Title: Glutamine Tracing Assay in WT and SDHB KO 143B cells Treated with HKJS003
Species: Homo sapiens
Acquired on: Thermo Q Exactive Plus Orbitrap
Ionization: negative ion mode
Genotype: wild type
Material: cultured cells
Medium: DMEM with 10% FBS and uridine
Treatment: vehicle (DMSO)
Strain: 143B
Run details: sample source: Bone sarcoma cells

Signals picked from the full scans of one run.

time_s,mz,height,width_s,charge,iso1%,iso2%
341,238.073,1.0e5,9,-,-,-
341,137.054,1.0e5,14,-,-,-
341,287.090,9.9e4,24,-,-,-
341,271.132,8.7e4,4,-,-,-
341,168.077,8.6e4,13,-,-,-
341,260.115,7.9e4,7,-,-,-
341,93.027,7.9e4,19,-,-,-
341,280.132,7.5e4,14,-,-,-
341,256.121,7.4e4,17,-,-,-
341,247.094,7.3e4,11,-,-,-
341,351.133,6.2e4,4,-,-,-
341,297.111,6.1e4,9,-,-,-
341,266.080,6.0e4,4,-,-,-
341,310.106,6.0e4,6,-,-,-
341,286.106,5.8e4,6,-,-,-
341,325.117,5.7e4,4,-,-,-
341,267.074,1.1e5,15,-,-,-
342,94.040,2.2e5,34,-,-,-
342,79.029,2.0e5,53,-,-,-
342,207.088,1.6e5,33,-,-,-
342,160.070,1.5e5,31,-,-,-
342,192.077,1.3e5,20,-,-,-
342,178.073,1.3e5,23,-,-,-
342,181.051,1.2e5,37,-,-,-
342,152.082,1.0e5,19,-,-,-
342,174.030,8.8e4,6,-,-,-
344,159.030,4.2e5,19,-,-,-
344,143.035,4.1e5,17,-,-,-
344,113.034,3.9e5,44,-,-,-
344,211.073,3.8e5,62,-,-,-
344,178.061,3.8e5,69,-,-,-
344,199.073,3.5e5,33,-,-,-
344,176.056,3.4e5,20,-,-,-
344,104.024,3.4e5,36,-,-,-
344,162.030,3.2e5,39,-,-,-
344,98.035,2.7e5,30,-,-,-
344,149.035,2.4e5,27,-,-,-
344,215.093,2.2e5,44,-,-,-
344,123.030,2.1e5,36,-,-,-
344,136.014,1.9e5,13,-,-,-
344,149.082,1.7e5,29,-,-,-
344,119.035,1.7e5,6,-,-,-
344,187.098,1.6e5,80,-,-,-
344,153.066,1.4e5,11,-,-,-
344,95.060,1.3e5,62,-,-,-
344,199.133,1.2e5,118,-,-,-
344,302.001,9.1e4,16,-,-,-
344,262.095,5.9e4,7,-,-,-
344,299.069,6.3e4,13,-,-,-
345,155.035,4.3e5,29,-,-,-
345,135.067,4.3e5,52,-,-,-
345,158.071,4.1e5,76,-,-,-
345,237.089,4.0e5,13,-,-,-
345,151.050,3.9e5,39,-,-,-
345,243.100,3.8e5,13,-,-,-
345,169.051,3.8e5,33,-,-,-
345,158.035,3.6e5,19,-,-,-
345,205.073,3.5e5,42,-,-,-
345,239.105,3.4e5,17,-,-,-
345,151.062,3.4e5,37,-,-,-
345,241.084,3.4e5,7,-,-,-
345,176.046,3.4e5,36,-,-,-
345,193.072,3.3e5,17,-,-,-
345,185.046,3.3e5,19,-,-,-
345,229.084,3.3e5,3,-,-,-
345,199.062,3.3e5,33,-,-,-
345,177.041,3.2e5,30,-,-,-
345,255.100,3.2e5,10,-,-,-
345,188.093,3.2e5,29,-,-,-
345,203.057,3.2e5,19,-,-,-
345,170.046,3.1e5,13,-,-,-
345,176.082,3.0e5,55,-,-,-
345,97.003,2.8e5,29,-,-,-
345,201.089,2.7e5,24,-,-,-
345,197.083,2.7e5,11,-,-,-
345,218.068,2.7e5,20,-,-,-
345,223.074,2.6e5,3,-,-,-
345,232.084,2.6e5,9,-,-,-
345,242.105,2.6e5,13,-,-,-
345,213.078,2.5e5,85,-,-,-
345,227.105,2.5e5,21,-,-,-
345,230.068,2.4e5,13,-,-,-
345,226.073,2.4e5,13,-,-,-
345,212.057,2.4e5,24,-,-,-
345,240.089,2.3e5,13,-,-,-
345,190.062,2.2e5,17,-,-,-
345,257.116,2.1e5,14,-,-,-
345,180.077,2.1e5,31,-,-,-
345,126.019,2.0e5,53,-,-,-
345,252.100,2.0e5,13,-,-,-
345,227.068,1.9e5,3,-,-,-
345,174.041,1.8e5,27,-,-,-
345,269.116,1.8e5,9,-,-,-
345,244.084,1.8e5,20,-,-,-
345,194.057,1.7e5,9,-,-,-
345,246.100,1.6e5,13,-,-,-
345,253.084,1.5e5,19,-,-,-
345,222.078,1.5e5,9,-,-,-
345,199.098,1.4e5,19,-,-,-
345,231.100,1.4e5,14,-,-,-
345,96.044,1.4e5,130,-,-,-
345,234.100,1.4e5,7,-,-,-
345,278.116,1.3e5,27,-,-,-
345,271.095,1.3e5,9,-,-,-
345,249.089,1.3e5,27,-,-,-
345,253.121,1.3e5,16,-,-,-
345,215.105,1.3e5,7,-,-,-
345,242.068,1.2e5,10,-,-,-
345,221.104,1.2e5,3,-,-,-
345,254.105,1.2e5,15,-,-,-
345,258.100,1.2e5,13,-,-,-
345,180.041,1.2e5,20,-,-,-
345,265.085,1.1e5,4,-,-,-
345,285.111,1.1e5,27,-,-,-
345,167.045,1.1e5,14,-,-,-
345,296.127,1.1e5,27,-,-,-
345,232.120,1.1e5,4,-,-,-
345,235.084,1.1e5,4,-,-,-
345,241.121,1.1e5,11,-,-,-
345,126.904,1.0e5,16,-,-,-
345,261.111,1.0e5,4,-,-,-
345,229.073,9.9e4,13,-,-,-
345,258.111,9.5e4,4,-,-,-
345,250.085,9.3e4,37,-,-,-
345,280.096,9.3e4,33,-,-,-
345,263.105,9.1e4,23,-,-,-
345,245.116,9.0e4,9,-,-,-
345,283.095,9.0e4,4,-,-,-
345,284.127,8.6e4,19,-,-,-
345,245.079,8.4e4,4,-,-,-
345,279.100,8.2e4,7,-,-,-
345,224.069,8.1e4,4,-,-,-
345,248.115,7.7e4,6,-,-,-
345,290.116,7.5e4,13,-,-,-
345,234.063,7.5e4,4,-,-,-
345,228.053,7.4e4,4,-,-,-
346,208.028,2.2e5,16,-,-,-
346,305.083,1.2e5,12,-,-,-
346,110.975,9.7e4,22,-,-,-
346,169.086,8.5e4,10,-,-,-
348,308.015,1.9e5,17,-,-,-
348,128.071,9.7e4,9,-,-,-
348,91.039,8.5e4,11,-,-,-
349,150.039,2.3e5,14,-,-,-
349,188.036,1.7e5,13,-,-,-
349,173.118,9.1e4,11,-,-,-
349,130.050,7.5e4,20,-,-,-
351,144.019,1.0e5,9,-,-,-
351,149.040,1.0e5,10,-,-,-
351,151.070,8.4e4,6,-,-,-
351,199.081,7.9e4,6,-,-,-
351,165.066,7.5e4,13,-,-,-
351,190.081,6.9e4,7,-,-,-
351,319.077,2.5e5,13,1,10,8
352,322.009,3.6e5,12,-,-,-
352,187.073,2.1e5,43,-,-,-
352,76.987,1.5e5,9,-,-,-
352,374.116,1.2e5,11,-,-,-
352,87.019,7.2e4,9,-,-,-
352,429.155,7.0e4,10,-,-,-
352,186.041,6.5e4,6,-,-,-
354,225.064,3.4e5,15,1,11,-
354,137.986,1.0e5,22,-,-,-
354,150.043,9.4e4,7,-,-,-
354,153.091,8.1e4,10,-,-,-
354,125.071,7.5e4,9,-,-,-
355,233.021,1.9e5,17,-,-,-
355,176.002,1.3e5,16,-,-,-
355,131.070,1.1e5,13,-,-,-
355,159.102,9.4e4,6,-,-,-
355,265.057,9.2e4,17,-,-,-
355,169.123,8.0e4,9,-,-,-
355,116.049,6.8e4,11,-,-,-
356,192.033,7.6e4,7,-,-,-
358,116.034,4.0e5,20,-,-,-
358,198.954,6.6e4,10,-,-,-
359,230.105,3.2e5,3,-,-,-
359,226.073,2.8e5,3,-,-,-
359,227.105,2.7e5,3,-,-,-
359,182.047,2.7e5,7,-,-,-
359,251.105,2.5e5,3,-,-,-
359,179.057,2.5e5,23,-,-,-
359,117.045,1.8e5,23,-,-,-
359,282.111,1.7e5,9,-,-,-
359,219.088,1.6e5,19,-,-,-
359,123.030,1.6e5,14,-,-,-
359,264.101,1.5e5,10,-,-,-
359,220.084,1.4e5,4,-,-,-
359,240.100,1.4e5,6,-,-,-
359,215.068,1.4e5,13,-,-,-
359,186.041,1.3e5,6,-,-,-
359,197.058,1.3e5,23,-,-,-
359,135.038,1.3e5,13,-,-,-
359,206.068,1.3e5,6,-,-,-
359,231.089,1.2e5,3,-,-,-
359,119.035,1.2e5,24,-,-,-
359,203.067,1.2e5,16,-,-,-
359,238.085,1.1e5,27,-,-,-
359,84.044,1.1e5,7,-,-,-
359,208.062,1.1e5,6,-,-,-
359,192.089,1.0e5,13,-,-,-
359,270.111,1.0e5,10,-,-,-
359,265.121,1.0e5,7,-,-,-
359,254.116,1.0e5,4,-,-,-
359,186.067,9.5e4,13,-,-,-
359,152.082,9.2e4,16,-,-,-
359,224.058,9.0e4,7,-,-,-
359,124.059,8.9e4,23,-,-,-
359,124.014,8.9e4,30,-,-,-
359,221.104,8.5e4,4,-,-,-
359,244.120,8.5e4,16,-,-,-
359,233.104,8.2e4,7,-,-,-
359,233.068,7.7e4,4,-,-,-
359,156.066,7.2e4,7,-,-,-
359,163.070,6.8e4,7,-,-,-
359,279.112,5.8e4,4,-,-,-
359,262.085,5.7e4,9,-,-,-
359,228.100,5.6e4,4,-,-,-
361,147.042,1.3e5,14,-,-,-
361,182.963,1.3e5,60,-,-,-
361,72.992,1.2e5,23,-,-,-
361,96.044,1.1e5,60,-,-,-
361,126.055,1.0e5,42,-,-,-
361,168.027,6.6e4,10,-,-,-
361,87.019,6.2e4,10,-,-,-
362,231.023,1.6e5,14,-,-,-
362,124.990,1.1e5,14,-,-,-
362,127.039,7.7e4,46,-,-,-
362,141.055,6.4e4,17,-,-,-
362,211.134,5.5e4,6,-,-,-
364,189.040,2.5e5,17,-,-,-
364,168.049,7.3e4,6,-,-,-
364,139.061,6.0e4,10,-,-,-
365,93.045,2.0e5,22,-,-,-
365,99.008,6.9e4,43,-,-,-
365,199.081,6.5e4,7,-,-,-
365,83.013,5.7e4,9,-,-,-
366,182.056,9.7e4,22,-,-,-
366,167.034,7.8e4,9,-,-,-
366,207.012,6.5e4,16,-,-,-
366,215.068,6.5e4,10,-,-,-
366,227.165,6.3e4,27,-,-,-
366,111.008,5.9e4,7,-,-,-
368,117.020,3.7e5,9,-,-,-
368,215.093,1.4e5,9,-,-,-
368,122.966,1.1e5,33,-,-,-
368,164.057,7.1e4,6,-,-,-
368,174.041,7.0e4,6,-,-,-
368,243.075,6.6e4,12,-,-,-
368,163.050,6.1e4,10,-,-,-
369,242.078,2.3e5,14,1,5,-
369,131.060,1.0e5,6,-,-,-
369,122.054,7.3e4,7,-,-,-
369,176.065,7.2e4,9,-,-,-
369,156.066,7.1e4,7,-,-,-
369,133.944,6.1e4,10,-,-,-
369,102.018,5.7e4,6,-,-,-
369,148.070,5.6e4,6,-,-,-
371,159.102,8.7e4,23,-,-,-
371,133.065,8.5e4,17,-,-,-
371,139.975,6.7e4,19,-,-,-
372,169.123,7.8e4,23,-,-,-
372,183.138,7.3e4,9,-,-,-
374,155.107,1.3e5,106,-,-,-
374,111.044,9.3e4,79,-,-,-
374,173.117,9.2e4,29,-,-,-
374,97.028,8.2e4,39,-,-,-
374,174.954,6.9e4,9,-,-,-
374,151.039,6.6e4,17,-,-,-
374,231.006,6.2e4,10,-,-,-
375,127.075,1.2e5,83,-,-,-
375,80.010,1.2e5,48,-,-,-
375,128.071,6.0e4,10,-,-,-
375,179.071,5.7e4,7,-,-,-
377,162.959,2.5e5,43,-,-,-
377,117.020,2.4e5,9,-,-,-
377,180.033,1.7e5,14,-,-,-
377,180.957,9.4e4,19,-,-,-
377,214.109,7.4e4,20,-,-,-
377,140.965,5.9e4,10,-,-,-
378,228.932,1.5e5,34,-,-,-
378,197.058,7.9e4,10,-,-,-
380,147.055,1.1e5,12,-,-,-
380,188.082,7.7e4,10,-,-,-
380,87.019,7.7e4,16,-,-,-
380,176.093,7.3e4,7,-,-,-
380,215.057,6.7e4,7,-,-,-
380,216.052,6.7e4,7,-,-,-
380,168.049,6.2e4,7,-,-,-
381,106.036,1.3e5,13,-,-,-
381,131.043,1.1e5,12,-,-,-
381,151.070,1.1e5,12,-,-,-
381,146.081,1.0e5,13,-,-,-
381,76.987,9.8e4,10,-,-,-
381,186.067,8.6e4,9,-,-,-
381,83.013,7.6e4,7,-,-,-
381,123.038,7.6e4,12,-,-,-
381,140.034,7.4e4,39,-,-,-
381,167.045,7.3e4,16,-,-,-
381,156.041,7.1e4,10,-,-,-
381,204.913,6.6e4,12,-,-,-
381,188.939,6.3e4,10,-,-,-
382,100.984,1.9e5,145,-,-,-
382,74.992,1.3e5,55,-,-,-
382,240.871,9.0e4,52,-,-,-
382,141.055,6.5e4,9,-,-,-
382,238.870,6.0e4,20,-,-,-
384,97.003,1.3e5,20,-,-,-
384,258.921,9.9e4,10,-,-,-
384,237.871,5.9e4,17,-,-,-
385,174.030,7.7e4,10,-,-,-
385,283.079,6.1e4,17,-,-,-
387,133.065,9.2e4,14,-,-,-
387,211.134,6.0e4,13,-,-,-
387,244.906,5.5e4,25,-,-,-
388,155.070,1.0e5,95,-,-,-
388,159.102,9.7e4,29,-,-,-
388,238.073,8.0e4,14,-,-,-
388,221.068,7.1e4,17,-,-,-
388,103.998,6.4e4,23,-,-,-
388,226.092,5.9e4,7,-,-,-
388,221.104,5.5e4,10,-,-,-
388,232.120,5.5e4,4,-,-,-
390,117.020,3.7e5,6,-,-,-
390,255.133,2.0e5,13,-,-,-
390,152.995,1.8e5,16,-,-,-
390,140.071,9.0e4,14,-,-,-
391,147.055,1.7e5,29,-,-,-
391,197.058,1.4e5,14,-,-,-
391,149.082,1.1e5,20,-,-,-
391,189.089,1.1e5,13,-,-,-
391,201.049,1.1e5,14,-,-,-
391,168.041,1.0e5,20,-,-,-
391,119.035,9.9e4,6,-,-,-
391,129.030,9.9e4,17,-,-,-
391,121.003,9.5e4,19,-,-,-
391,167.045,9.2e4,29,-,-,-
391,78.958,8.0e4,43,-,-,-
391,111.008,6.5e4,14,-,-,-
391,252.090,6.1e4,10,-,-,-
391,271.132,5.8e4,16,-,-,-
391,130.058,5.8e4,6,-,-,-
392,180.041,7.5e4,10,-,-,-
394,100.998,3.6e5,9,-,-,-
394,194.939,1.1e5,42,-,-,-
394,200.173,6.9e4,19,-,-,-
394,290.037,6.3e4,14,-,-,-
395,154.946,3.3e5,81,-,-,-
397,126.055,1.1e5,16,-,-,-
397,282.085,1.1e5,14,-,-,-
397,123.038,1.1e5,9,-,-,-
397,134.054,1.0e5,14,-,-,-
397,245.079,1.0e5,4,-,-,-
397,312.122,7.4e4,4,-,-,-
397,169.061,6.9e4,9,-,-,-
397,87.019,6.7e4,9,-,-,-
397,172.105,6.6e4,10,-,-,-
397,128.071,5.9e4,6,-,-,-
397,164.115,5.9e4,7,-,-,-
398,146.046,1.6e5,14,-,-,-
398,76.987,1.4e5,9,-,-,-
398,122.071,1.3e5,45,-,-,-
398,144.019,1.2e5,12,-,-,-
398,113.060,1.1e5,95,-,-,-
398,199.081,1.0e5,6,-,-,-
398,180.989,8.9e4,32,-,-,-
398,164.057,8.8e4,26,-,-,-
398,107.060,6.7e4,9,-,-,-
398,198.954,5.9e4,6,-,-,-
398,165.019,5.7e4,6,-,-,-
400,97.003,1.8e5,16,-,-,-
400,106.043,9.3e4,9,-,-,-
400,206.046,6.4e4,6,-,-,-
401,231.006,6.8e4,6,-,-,-
403,169.123,6.5e4,7,-,-,-
404,103.998,7.9e4,7,-,-,-
405,104.024,3.1e5,16,-,-,-
405,176.057,2.5e5,21,-,-,-
405,144.019,1.7e5,14,-,-,-
405,206.067,1.5e5,14,-,-,-
405,108.032,1.5e5,60,-,-,-
405,187.081,1.5e5,43,-,-,-
405,182.056,1.2e5,14,-,-,-
405,149.082,1.2e5,20,-,-,-
405,220.084,1.1e5,10,-,-,-
405,190.081,1.0e5,21,-,-,-
405,125.071,1.0e5,36,-,-,-
405,189.089,1.0e5,13,-,-,-
405,165.018,9.6e4,6,-,-,-
405,213.149,7.5e4,14,-,-,-
405,215.105,7.2e4,6,-,-,-
405,229.109,5.7e4,4,-,-,-
406,279.100,6.5e4,19,-,-,-
407,76.003,4.2e5,19,-,-,-
407,166.061,3.7e5,30,-,-,-
407,138.030,3.4e5,45,-,-,-
407,135.067,2.7e5,45,-,-,-
407,135.019,2.5e5,17,-,-,-
407,176.046,2.3e5,43,-,-,-
407,207.088,1.8e5,9,-,-,-
